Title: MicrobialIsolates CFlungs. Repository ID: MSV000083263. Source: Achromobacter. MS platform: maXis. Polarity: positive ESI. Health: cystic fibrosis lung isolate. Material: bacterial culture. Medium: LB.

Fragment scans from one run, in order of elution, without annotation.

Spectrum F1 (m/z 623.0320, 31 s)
267.939 : 118
290.931 : 134
331.952 : 119
351.959 : 129
353.955 : 159
393.970 : 320
413.976 : 198
415.972 : 157
455.986 : 221
475.994 : 438
477.994 : 304
540.007 : 625
558.017 : 307
623.033 : 1000

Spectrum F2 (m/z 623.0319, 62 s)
289.941 : 163
290.925 : 166
331.952 : 197
351.959 : 171
393.969 : 252
413.976 : 232
415.970 : 180
455.990 : 224
457.980 : 210
475.993 : 306
477.991 : 265
540.007 : 878
558.018 : 378
623.032 : 1000

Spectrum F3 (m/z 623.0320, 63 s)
247.930 : 115
331.952 : 218
352.939 : 134
353.955 : 153
393.972 : 280
413.979 : 212
415.973 : 134
455.986 : 200
457.983 : 116
475.993 : 398
477.990 : 294
540.006 : 686
558.015 : 311
623.032 : 1000

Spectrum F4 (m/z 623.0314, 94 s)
269.939 : 154
289.943 : 126
331.952 : 237
351.959 : 230
393.972 : 406
413.975 : 259
415.972 : 250
455.985 : 398
475.992 : 379
477.990 : 579
540.005 : 1000
541.009 : 178
558.016 : 527
623.031 : 982

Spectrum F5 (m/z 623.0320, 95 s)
329.959 : 145
331.954 : 220
351.960 : 184
352.945 : 144
393.971 : 401
413.976 : 234
415.971 : 250
455.986 : 287
475.993 : 400
477.991 : 432
540.006 : 1000
541.008 : 169
558.015 : 396
623.029 : 974

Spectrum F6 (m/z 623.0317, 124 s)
269.935 : 116
331.952 : 157
351.961 : 154
353.954 : 119
393.970 : 284
413.977 : 198
415.970 : 147
455.987 : 187
475.992 : 272
477.987 : 398
540.006 : 806
541.009 : 164
558.015 : 296
623.031 : 1000

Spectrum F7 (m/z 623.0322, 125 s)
289.946 : 113
309.951 : 134
331.954 : 150
351.961 : 132
393.970 : 264
413.975 : 209
415.972 : 114
455.988 : 258
475.993 : 312
477.990 : 445
540.006 : 765
541.006 : 113
558.016 : 293
623.031 : 1000

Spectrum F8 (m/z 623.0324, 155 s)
269.935 : 118
289.944 : 231
331.955 : 226
351.961 : 158
393.971 : 343
415.971 : 173
455.988 : 380
457.982 : 115
475.994 : 297
477.990 : 518
540.006 : 691
541.008 : 146
558.017 : 371
623.031 : 1000

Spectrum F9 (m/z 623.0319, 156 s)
331.954 : 403
333.943 : 134
349.964 : 140
351.960 : 222
393.970 : 416
413.976 : 265
415.977 : 198
455.987 : 308
475.993 : 432
477.989 : 462
540.005 : 950
541.014 : 219
558.017 : 426
623.030 : 1000

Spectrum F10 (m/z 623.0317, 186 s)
269.939 : 114
289.945 : 130
331.955 : 181
351.960 : 148
393.971 : 259
413.976 : 343
415.974 : 186
455.986 : 445
475.992 : 353
477.989 : 463
540.006 : 801
541.007 : 169
558.017 : 296
623.033 : 1000

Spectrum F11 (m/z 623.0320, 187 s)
125.991 : 145
269.935 : 155
290.928 : 198
331.954 : 211
393.970 : 309
395.967 : 132
413.977 : 204
415.973 : 213
455.985 : 286
475.993 : 384
477.989 : 442
540.006 : 951
558.018 : 398
623.032 : 1000

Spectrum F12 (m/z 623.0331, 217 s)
245.938 : 167
290.927 : 159
291.937 : 153
329.962 : 152
331.955 : 291
393.971 : 498
413.978 : 229
415.971 : 173
455.987 : 370
475.992 : 296
477.989 : 465
540.006 : 1000
558.017 : 413
623.033 : 955

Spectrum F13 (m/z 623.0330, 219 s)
289.942 : 129
329.957 : 139
331.957 : 184
351.958 : 159
393.970 : 447
413.975 : 349
415.974 : 172
455.985 : 303
475.993 : 399
477.989 : 443
540.005 : 962
541.010 : 197
558.019 : 391
623.032 : 1000

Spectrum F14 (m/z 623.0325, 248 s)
289.940 : 221
331.953 : 132
351.959 : 138
393.970 : 370
395.970 : 143
413.979 : 360
415.972 : 172
455.987 : 288
475.994 : 250
477.990 : 422
540.006 : 1000
541.010 : 210
558.016 : 343
623.033 : 906

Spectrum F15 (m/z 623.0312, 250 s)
269.936 : 132
289.942 : 126
290.927 : 188
291.938 : 134
351.960 : 127
393.969 : 409
413.978 : 316
415.972 : 146
455.985 : 174
475.997 : 299
477.989 : 500
540.006 : 915
558.013 : 400
623.033 : 1000

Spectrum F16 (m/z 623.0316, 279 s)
289.944 : 162
329.957 : 150
331.954 : 352
351.960 : 210
393.971 : 396
413.978 : 256
415.974 : 125
455.986 : 234
475.993 : 339
477.989 : 465
540.007 : 801
541.011 : 126
558.016 : 351
623.033 : 1000

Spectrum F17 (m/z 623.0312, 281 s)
191.957 : 121
289.944 : 135
290.925 : 131
331.953 : 167
351.960 : 153
393.971 : 427
413.979 : 164
415.974 : 137
455.989 : 388
475.992 : 412
477.988 : 478
540.008 : 1000
558.017 : 349
623.031 : 930

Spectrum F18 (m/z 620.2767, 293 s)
290.930 : 202
331.951 : 237
351.960 : 211
353.954 : 161
393.970 : 461
413.977 : 320
415.973 : 258
455.987 : 539
457.989 : 184
475.996 : 435
477.987 : 524
540.006 : 1000
541.007 : 218
558.017 : 569

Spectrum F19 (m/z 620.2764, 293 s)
329.956 : 146
331.956 : 248
351.959 : 271
353.953 : 139
373.965 : 178
393.970 : 458
395.968 : 185
413.980 : 276
415.972 : 378
455.985 : 473
475.991 : 394
477.989 : 547
540.006 : 1000
558.015 : 385

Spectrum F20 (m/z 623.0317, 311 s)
274.934 : 159
289.943 : 187
291.936 : 133
331.954 : 215
351.959 : 134
393.971 : 325
413.975 : 282
415.972 : 251
455.985 : 269
475.993 : 271
477.989 : 491
540.007 : 1000
558.018 : 416
623.034 : 867

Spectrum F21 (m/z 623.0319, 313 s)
289.945 : 224
331.953 : 212
351.961 : 234
393.971 : 415
413.975 : 224
415.973 : 178
455.988 : 273
457.988 : 158
475.991 : 401
477.986 : 426
540.005 : 699
541.006 : 160
558.015 : 392
623.032 : 1000

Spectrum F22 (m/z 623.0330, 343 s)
204.971 : 133
289.946 : 124
331.955 : 240
349.963 : 137
393.974 : 342
413.978 : 227
415.973 : 227
455.988 : 354
475.993 : 445
477.989 : 350
540.007 : 935
541.008 : 169
558.015 : 359
623.031 : 1000

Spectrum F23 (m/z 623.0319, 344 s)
289.947 : 166
290.924 : 109
291.938 : 115
331.952 : 273
351.961 : 187
393.971 : 336
413.977 : 231
415.975 : 226
455.987 : 258
475.994 : 254
477.989 : 331
540.007 : 890
558.018 : 364
623.030 : 1000

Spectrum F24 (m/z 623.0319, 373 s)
287.946 : 144
289.942 : 153
331.953 : 186
333.947 : 132
351.961 : 193
393.970 : 337
413.975 : 185
415.973 : 144
455.988 : 194
475.993 : 310
477.989 : 333
540.008 : 841
558.017 : 271
623.030 : 1000

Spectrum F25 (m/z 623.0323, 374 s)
331.957 : 298
351.961 : 138
393.970 : 490
411.983 : 150
413.978 : 207
415.972 : 181
455.988 : 215
457.986 : 182
475.994 : 416
477.988 : 408
540.006 : 983
541.010 : 149
558.016 : 381
623.034 : 1000

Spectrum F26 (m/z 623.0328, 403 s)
125.990 : 200
291.938 : 162
331.952 : 204
351.960 : 175
373.963 : 153
393.968 : 372
413.976 : 214
415.972 : 332
455.988 : 356
475.995 : 342
477.989 : 666
540.005 : 1000
558.019 : 391
623.031 : 797

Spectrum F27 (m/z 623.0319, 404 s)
289.945 : 155
331.953 : 294
333.948 : 129
391.977 : 148
393.971 : 278
413.975 : 228
415.974 : 179
455.985 : 322
475.993 : 306
477.989 : 507
540.007 : 679
541.013 : 188
558.015 : 436
623.034 : 1000

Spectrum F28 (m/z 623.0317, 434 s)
289.941 : 186
331.953 : 176
351.964 : 188
373.966 : 161
393.974 : 336
413.977 : 229
415.974 : 194
455.987 : 311
457.986 : 179
475.991 : 408
477.986 : 381
540.006 : 1000
558.017 : 393
623.031 : 795

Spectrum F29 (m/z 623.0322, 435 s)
287.950 : 220
289.942 : 141
331.953 : 296
351.960 : 146
393.970 : 394
413.977 : 300
415.972 : 204
455.988 : 473
457.983 : 146
475.996 : 213
477.990 : 418
540.010 : 788
558.017 : 411
623.030 : 1000

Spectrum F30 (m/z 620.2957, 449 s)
288.928 : 161
289.943 : 165
290.931 : 160
291.940 : 193
331.955 : 346
351.957 : 186
393.970 : 360
395.966 : 151
413.977 : 438
455.991 : 316
475.995 : 438
477.990 : 593
540.008 : 1000
558.020 : 400

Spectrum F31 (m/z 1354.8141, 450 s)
311.258 : 1000
312.260 : 198
452.276 : 544
453.280 : 123
454.281 : 40
903.544 : 364
904.548 : 161
905.550 : 52
1354.818 : 44

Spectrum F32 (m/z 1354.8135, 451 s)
311.257 : 1000
312.261 : 195
313.264 : 49
452.277 : 545
453.280 : 118
903.546 : 413
904.549 : 151
905.554 : 43
1354.808 : 68

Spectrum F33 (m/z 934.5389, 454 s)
311.258 : 1000
312.261 : 175
452.277 : 918
453.278 : 262
454.280 : 52

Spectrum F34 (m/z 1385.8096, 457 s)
280.261 : 41
311.257 : 380
312.261 : 56
391.223 : 52
434.267 : 169
435.264 : 48
452.276 : 1000
453.280 : 237
454.282 : 51
474.259 : 91
903.543 : 479
904.545 : 225
905.546 : 87

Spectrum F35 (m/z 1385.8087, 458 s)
311.258 : 352
312.260 : 123
434.266 : 188
452.276 : 1000
453.278 : 254
454.279 : 74
474.260 : 179
496.245 : 41
903.544 : 603
904.549 : 272
905.547 : 60

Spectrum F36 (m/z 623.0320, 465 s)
245.938 : 132
289.942 : 154
331.952 : 277
351.962 : 166
393.970 : 249
413.976 : 194
415.975 : 290
455.985 : 278
475.991 : 291
477.988 : 447
540.006 : 682
541.008 : 146
558.015 : 345
623.032 : 1000

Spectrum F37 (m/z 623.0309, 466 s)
289.944 : 145
351.958 : 196
353.957 : 130
393.972 : 428
413.976 : 321
415.967 : 280
455.988 : 275
457.981 : 129
475.996 : 306
477.991 : 550
540.006 : 909
541.008 : 182
558.014 : 448
623.030 : 1000

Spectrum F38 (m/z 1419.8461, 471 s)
325.274 : 887
326.276 : 228
445.242 : 74
466.290 : 458
467.296 : 110
488.272 : 1000
489.278 : 332
510.259 : 65
931.573 : 108
932.589 : 144
953.559 : 118
969.521 : 135
970.529 : 95
971.539 : 74

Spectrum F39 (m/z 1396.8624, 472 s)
325.274 : 1000
326.277 : 201
466.292 : 533
467.296 : 115
931.576 : 257
932.579 : 141
933.583 : 41
1396.861 : 51

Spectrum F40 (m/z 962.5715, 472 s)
325.273 : 1000
326.278 : 166
466.292 : 550
467.295 : 158

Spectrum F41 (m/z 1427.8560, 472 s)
325.274 : 1000
326.276 : 184
466.291 : 451
467.295 : 108
931.575 : 333
932.582 : 186
933.582 : 62

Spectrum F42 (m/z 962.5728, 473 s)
325.275 : 1000
326.277 : 219
466.293 : 526
467.296 : 142

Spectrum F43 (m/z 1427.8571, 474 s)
325.274 : 1000
326.277 : 207
466.292 : 430
467.297 : 104
931.577 : 282
932.580 : 194
933.582 : 75

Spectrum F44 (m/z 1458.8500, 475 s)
325.274 : 1000
326.276 : 226
466.292 : 530
467.294 : 120
962.571 : 362
963.576 : 194
964.574 : 82

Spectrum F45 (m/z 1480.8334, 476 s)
164.009 : 45
195.003 : 74
325.273 : 73
488.276 : 1000
489.277 : 172
490.280 : 49
519.270 : 422
520.273 : 106
984.556 : 372
985.557 : 203
986.542 : 65

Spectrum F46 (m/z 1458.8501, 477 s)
325.274 : 949
326.276 : 221
327.280 : 57
448.281 : 138
449.289 : 68
466.293 : 1000
467.295 : 288
468.296 : 57
962.569 : 388
963.576 : 241
964.574 : 75

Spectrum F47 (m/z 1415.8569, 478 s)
313.271 : 273
325.273 : 578
326.277 : 169
448.280 : 133
449.285 : 102
454.294 : 188
466.292 : 1000
467.293 : 320
468.296 : 104
488.270 : 301
919.574 : 211
920.577 : 154
931.572 : 441
932.581 : 288

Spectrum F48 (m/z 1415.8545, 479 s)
294.281 : 63
313.273 : 70
325.274 : 283
326.277 : 113
448.280 : 205
454.288 : 58
466.294 : 1000
467.295 : 248
468.296 : 86
488.276 : 150
919.581 : 70
931.578 : 220
932.578 : 164
969.528 : 75

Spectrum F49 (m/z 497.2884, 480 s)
184.073 : 382
325.274 : 1000
326.277 : 214

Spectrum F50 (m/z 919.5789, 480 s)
313.273 : 1000
314.280 : 202
325.273 : 254
326.279 : 88
448.290 : 79
454.294 : 671
455.299 : 144
466.293 : 563
467.297 : 174
789.987 : 79
919.586 : 145

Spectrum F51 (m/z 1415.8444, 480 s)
313.274 : 75
325.274 : 246
448.280 : 119
454.291 : 124
466.293 : 1000
467.299 : 438
468.300 : 131
488.274 : 345
489.283 : 69
919.583 : 77
931.581 : 175
932.583 : 187
969.527 : 151
1396.874 : 64

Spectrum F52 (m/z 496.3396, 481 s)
184.074 : 655
185.077 : 59
325.273 : 1000
326.276 : 185
496.339 : 220

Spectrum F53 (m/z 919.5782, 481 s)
311.266 : 132
313.274 : 1000
314.276 : 161
325.273 : 419
454.293 : 657
455.293 : 389
466.291 : 587
467.293 : 240
677.975 : 141
789.992 : 217

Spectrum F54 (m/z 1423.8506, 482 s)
325.274 : 134
448.280 : 115
466.293 : 1000
467.293 : 137
488.275 : 122
489.276 : 46
931.576 : 337
932.581 : 158

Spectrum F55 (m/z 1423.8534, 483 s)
325.272 : 140
448.283 : 110
449.280 : 43
466.292 : 1000
467.293 : 187
468.298 : 42
488.271 : 180
489.277 : 42
931.579 : 299
932.577 : 196

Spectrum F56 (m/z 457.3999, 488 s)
112.075 : 35
116.071 : 151
117.077 : 31
142.050 : 33
158.081 : 87
282.279 : 25
313.275 : 45
314.277 : 76
336.329 : 25
380.314 : 55
381.321 : 42
398.330 : 67
437.285 : 26
457.399 : 1000

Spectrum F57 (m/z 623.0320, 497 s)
267.947 : 123
291.938 : 134
331.953 : 173
351.961 : 272
353.956 : 142
393.973 : 290
413.973 : 218
415.970 : 123
455.984 : 254
475.993 : 371
477.990 : 323
540.007 : 1000
558.015 : 264
623.031 : 836

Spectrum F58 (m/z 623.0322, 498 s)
269.934 : 252
289.943 : 302
331.956 : 306
351.959 : 301
393.971 : 439
413.976 : 261
414.962 : 162
455.988 : 410
457.983 : 181
475.994 : 367
477.990 : 456
540.006 : 929
558.018 : 579
623.032 : 1000

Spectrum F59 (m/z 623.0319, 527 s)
269.939 : 176
287.949 : 157
351.960 : 157
393.970 : 387
413.976 : 204
415.973 : 356
416.960 : 125
455.987 : 224
475.995 : 341
477.990 : 392
540.009 : 709
541.002 : 136
558.014 : 365
623.032 : 1000

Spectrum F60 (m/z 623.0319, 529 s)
204.975 : 142
289.943 : 161
333.949 : 117
373.962 : 102
393.972 : 272
413.980 : 267
415.973 : 136
455.984 : 190
475.990 : 149
477.988 : 213
540.006 : 536
541.009 : 122
558.016 : 117
623.032 : 1000

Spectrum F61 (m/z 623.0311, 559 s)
289.943 : 108
331.955 : 127
351.962 : 162
393.970 : 221
394.970 : 109
413.979 : 287
455.987 : 216
457.986 : 111
475.995 : 240
477.988 : 308
540.006 : 586
541.007 : 124
558.016 : 186
623.031 : 1000

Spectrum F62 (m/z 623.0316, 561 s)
287.946 : 174
290.931 : 137
331.955 : 151
351.962 : 182
352.939 : 140
393.972 : 345
413.978 : 135
455.985 : 335
475.993 : 338
477.989 : 542
540.005 : 677
541.005 : 167
558.015 : 394
623.033 : 1000

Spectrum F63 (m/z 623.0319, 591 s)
269.935 : 148
289.941 : 175
331.957 : 170
351.956 : 283
393.971 : 548
413.978 : 195
415.973 : 155
455.986 : 217
475.992 : 515
477.990 : 446
540.007 : 1000
541.011 : 128
558.015 : 387
623.031 : 973

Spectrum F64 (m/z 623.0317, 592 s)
125.992 : 203
289.944 : 187
331.954 : 417
373.962 : 170
393.970 : 480
413.976 : 279
415.971 : 179
455.984 : 481
457.985 : 249
475.995 : 566
477.989 : 441
540.006 : 964
558.018 : 358
623.031 : 1000

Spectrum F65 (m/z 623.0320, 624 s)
274.932 : 122
331.954 : 135
349.967 : 131
351.959 : 202
393.969 : 369
413.972 : 168
415.969 : 258
455.989 : 283
475.993 : 287
477.991 : 309
540.005 : 666
541.012 : 174
558.016 : 414
623.031 : 1000

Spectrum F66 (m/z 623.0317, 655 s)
289.945 : 125
290.928 : 154
331.954 : 186
351.961 : 316
393.972 : 242
413.974 : 364
415.970 : 199
455.987 : 239
475.991 : 253
477.991 : 352
540.007 : 799
541.014 : 120
558.019 : 213
623.034 : 1000

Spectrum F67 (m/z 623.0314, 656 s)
125.992 : 106
254.926 : 106
309.951 : 107
311.947 : 107
331.952 : 141
393.969 : 280
413.977 : 130
415.974 : 130
455.986 : 221
475.992 : 445
477.988 : 312
540.007 : 591
558.016 : 350
623.033 : 1000

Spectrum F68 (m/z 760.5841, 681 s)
124.999 : 43
184.074 : 1000
185.079 : 90
760.584 : 431

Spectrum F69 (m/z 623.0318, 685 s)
254.925 : 173
274.931 : 197
311.946 : 181
351.956 : 277
393.974 : 533
413.976 : 473
415.973 : 387
455.988 : 335
457.986 : 179
475.992 : 450
477.988 : 739
540.006 : 950
558.018 : 567
623.031 : 1000

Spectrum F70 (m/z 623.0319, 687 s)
331.954 : 197
333.949 : 129
351.959 : 168
391.980 : 166
393.971 : 445
395.963 : 117
413.976 : 250
415.975 : 122
455.985 : 256
475.993 : 312
477.990 : 395
540.003 : 803
558.016 : 415
623.033 : 1000

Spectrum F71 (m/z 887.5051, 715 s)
167.979 : 51
311.257 : 1000
312.262 : 184
325.274 : 159
326.277 : 115
748.481 : 56

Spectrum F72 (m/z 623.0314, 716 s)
393.966 : 422
413.976 : 504
415.973 : 367
475.987 : 778
540.003 : 485
558.017 : 406
623.028 : 1000

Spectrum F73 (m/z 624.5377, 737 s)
393.976 : 88
455.991 : 67
475.994 : 91
477.989 : 62
540.004 : 164
558.018 : 58
621.511 : 67
622.029 : 1000
623.029 : 228

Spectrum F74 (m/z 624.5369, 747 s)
115.086 : 97
291.932 : 43
331.955 : 44
393.974 : 58
455.986 : 75
475.995 : 53
477.989 : 135
540.006 : 142
558.015 : 79
622.029 : 1000
623.035 : 175
624.538 : 101

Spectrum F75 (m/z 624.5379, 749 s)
115.086 : 129
245.933 : 69
309.951 : 78
331.954 : 76
351.961 : 59
393.975 : 168
413.975 : 59
475.991 : 74
540.003 : 176
605.510 : 74
621.513 : 93
622.030 : 1000
623.032 : 282
624.539 : 215

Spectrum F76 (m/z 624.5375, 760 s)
115.086 : 235
116.072 : 133
133.097 : 84
324.251 : 70
331.952 : 64
393.973 : 138
413.974 : 67
415.972 : 87
475.995 : 106
477.989 : 148
540.006 : 156
622.029 : 1000
623.033 : 230
624.539 : 264

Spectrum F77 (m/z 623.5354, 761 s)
115.087 : 155
267.937 : 43
289.944 : 43
291.940 : 64
331.953 : 62
393.970 : 104
455.984 : 73
457.978 : 44
477.991 : 77
540.007 : 106
558.016 : 68
620.504 : 74
622.029 : 1000
623.534 : 461

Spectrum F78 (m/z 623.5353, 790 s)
115.086 : 110
159.082 : 53
289.946 : 58
415.972 : 50
455.987 : 58
457.980 : 43
475.993 : 63
477.993 : 131
540.006 : 154
541.007 : 46
558.017 : 43
622.029 : 1000
623.534 : 275

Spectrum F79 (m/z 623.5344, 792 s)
115.086 : 79
274.932 : 58
290.923 : 50
331.954 : 50
393.970 : 72
413.976 : 59
415.971 : 52
475.990 : 100
477.990 : 68
540.005 : 198
558.015 : 103
622.029 : 1000
623.535 : 206

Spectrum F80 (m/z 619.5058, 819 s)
351.960 : 399
373.959 : 250
391.970 : 247
393.972 : 311
413.975 : 378
455.990 : 487
475.992 : 447
477.994 : 585
478.973 : 197
540.005 : 1000
541.007 : 266
558.023 : 694

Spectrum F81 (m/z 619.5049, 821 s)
267.940 : 270
289.946 : 341
290.923 : 396
331.954 : 569
393.968 : 396
395.972 : 386
411.984 : 238
413.975 : 524
415.975 : 331
455.988 : 383
475.995 : 810
477.988 : 653
540.007 : 1000
558.021 : 370

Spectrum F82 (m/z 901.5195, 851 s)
311.256 : 125
312.259 : 44
325.274 : 1000
326.277 : 170
327.284 : 47

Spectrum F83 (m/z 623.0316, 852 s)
331.954 : 105
393.977 : 84
413.978 : 122
455.988 : 119
457.987 : 84
475.996 : 92
477.994 : 201
540.005 : 633
558.013 : 224
623.031 : 1000

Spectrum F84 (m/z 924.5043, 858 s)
274.969 : 281
311.257 : 61
325.273 : 405
326.272 : 53
327.277 : 66
349.006 : 55
599.227 : 92
789.986 : 52
922.008 : 1000
924.498 : 83

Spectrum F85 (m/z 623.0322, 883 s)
125.990 : 105
289.944 : 127
331.955 : 312
351.961 : 153
393.970 : 347
413.979 : 271
415.972 : 151
455.986 : 329
475.994 : 380
477.991 : 344
540.006 : 922
541.008 : 168
558.019 : 359
623.034 : 1000

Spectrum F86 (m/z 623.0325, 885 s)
290.927 : 127
329.960 : 139
331.954 : 265
393.969 : 525
395.963 : 147
413.976 : 203
415.972 : 163
455.985 : 351
475.994 : 324
477.988 : 559
540.006 : 1000
541.006 : 180
558.015 : 351
623.031 : 991

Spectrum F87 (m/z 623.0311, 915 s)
269.937 : 132
289.945 : 152
329.960 : 152
351.957 : 251
393.969 : 493
413.975 : 190
415.973 : 191
455.987 : 255
475.994 : 178
477.991 : 413
540.006 : 815
541.011 : 136
558.017 : 366
623.032 : 1000

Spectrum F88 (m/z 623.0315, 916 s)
125.991 : 125
247.937 : 144
289.942 : 109
329.963 : 164
331.952 : 175
393.968 : 472
413.976 : 203
415.971 : 245
455.989 : 252
475.993 : 280
477.988 : 529
540.006 : 575
558.016 : 316
623.029 : 1000

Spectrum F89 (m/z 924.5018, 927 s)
274.968 : 174
677.970 : 79
789.987 : 71
922.008 : 1000
924.506 : 58

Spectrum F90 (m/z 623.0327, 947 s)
287.948 : 184
291.938 : 149
331.955 : 198
351.960 : 200
393.973 : 350
413.977 : 162
415.969 : 162
455.986 : 231
456.993 : 117
475.992 : 555
477.987 : 470
540.006 : 965
558.015 : 564
623.031 : 1000

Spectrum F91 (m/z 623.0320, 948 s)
289.942 : 192
331.954 : 367
351.957 : 195
393.972 : 415
413.978 : 205
415.970 : 171
455.987 : 261
457.982 : 182
475.995 : 357
477.990 : 396
540.005 : 832
541.010 : 170
558.015 : 417
623.032 : 1000
